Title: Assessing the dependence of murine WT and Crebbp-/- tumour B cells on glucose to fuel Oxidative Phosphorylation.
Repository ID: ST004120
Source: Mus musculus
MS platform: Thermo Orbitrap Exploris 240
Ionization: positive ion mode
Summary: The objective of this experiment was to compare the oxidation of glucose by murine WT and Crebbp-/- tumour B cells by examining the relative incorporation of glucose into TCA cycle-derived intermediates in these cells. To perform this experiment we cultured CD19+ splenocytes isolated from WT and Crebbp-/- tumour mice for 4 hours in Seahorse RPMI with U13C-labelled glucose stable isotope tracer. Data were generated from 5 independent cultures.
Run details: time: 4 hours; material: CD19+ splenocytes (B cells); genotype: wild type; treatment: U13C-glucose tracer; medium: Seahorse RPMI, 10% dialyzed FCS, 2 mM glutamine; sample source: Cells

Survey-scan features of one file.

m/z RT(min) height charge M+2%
330.218 19.24 8.9e4 - -
251.201 19.24 8.7e4 - -
420.332 19.24 8.0e4 - -
294.206 19.24 7.0e4 - -
613.182 19.24 6.9e4 - -
257.165 19.24 6.5e4 - -
216.196 19.24 6.4e4 - -
441.298 19.24 6.3e4 - -
300.253 19.24 6.2e4 - -
271.227 19.24 6.2e4 - -
294.134 19.24 6.1e4 - -
628.195 19.24 6.0e4 - -
253.180 19.24 5.9e4 - -
492.324 19.24 5.8e4 - -
243.196 19.24 5.1e4 - -
271.202 19.24 4.7e4 - -
107.070 19.24 4.7e4 - -
351.207 19.24 4.7e4 - -
273.254 19.24 4.7e4 - -
277.155 19.24 4.6e4 - -
355.368 19.24 4.4e4 - -
158.154 19.24 4.4e4 - -
211.206 19.24 4.4e4 - -
163.075 19.26 2.2e5 - -
360.181 19.26 1.6e5 1 -
193.159 19.26 1.6e5 - -
283.263 19.26 1.4e5 - -
275.175 19.26 1.4e5 - -
496.421 19.26 1.3e5 - -
388.342 19.26 1.2e5 - -
243.207 19.26 1.1e5 - -
149.023 19.26 1.1e5 - -
329.211 19.26 9.8e4 - -
222.185 19.26 9.1e4 - -
239.201 19.26 8.2e4 - -
285.185 19.26 7.8e4 - -
281.248 19.26 7.8e4 - -
300.290 19.26 7.4e4 - -
289.274 19.26 7.3e4 - -
251.000 19.26 6.2e4 - -
311.164 19.26 6.0e4 - -
238.180 19.26 5.9e4 - -
353.341 19.26 5.6e4 - -
370.332 19.26 5.6e4 - -
275.258 19.26 5.2e4 - -
295.263 19.26 5.0e4 - -
205.086 19.26 4.7e4 - -
229.191 19.26 4.7e4 - -
197.190 19.26 4.5e4 - -
426.189 19.26 4.2e4 - -
194.154 19.26 4.0e4 - -
328.285 19.26 4.0e4 - -
343.154 19.27 2.5e5 - -
332.149 19.27 2.1e5 1 -
236.201 19.27 1.4e5 - -
284.295 19.27 1.3e5 - -
227.212 19.27 1.2e5 - -
413.266 19.27 1.1e5 - -
213.185 19.27 1.0e5 - -
280.264 19.27 1.0e5 - -
222.149 19.27 9.9e4 - -
209.154 19.27 9.8e4 - -
166.975 19.27 9.3e4 - -
256.264 19.27 9.2e4 - -
286.201 19.27 9.0e4 - -
272.258 19.27 8.5e4 - -
230.118 19.27 7.7e4 - -
267.232 19.27 7.6e4 - -
330.264 19.27 7.4e4 - -
242.211 19.27 7.3e4 - -
249.185 19.27 7.2e4 - -
282.279 19.27 7.0e4 - -
265.216 19.27 6.6e4 - -
328.321 19.27 5.9e4 - -
311.258 19.27 5.8e4 - -
299.201 19.27 5.2e4 - -
360.324 19.27 5.1e4 - -
244.227 19.27 4.9e4 - -
354.036 19.27 4.8e4 - -
600.469 19.27 4.8e4 - -
198.185 19.27 4.5e4 - -
239.107 19.27 4.5e4 - -
215.164 19.27 4.3e4 - -
356.280 19.27 4.3e4 - -
350.305 19.27 4.2e4 - -
320.165 19.27 4.1e4 - -
182.118 19.27 4.0e4 - -
391.284 19.29 5.6e5 1 -
610.184 19.29 5.4e5 1 33
684.203 19.29 5.1e5 1 41
178.159 19.29 4.0e5 1 -
425.363 19.29 3.3e5 1 -
371.316 19.29 3.1e5 1 -
250.178 19.29 2.8e5 - -
758.222 19.29 2.8e5 1 53
419.316 19.29 2.6e5 1 -
208.170 19.29 2.3e5 - -
312.326 19.29 2.2e5 1 -
214.180 19.29 1.8e5 - -
226.159 19.29 1.5e5 - -
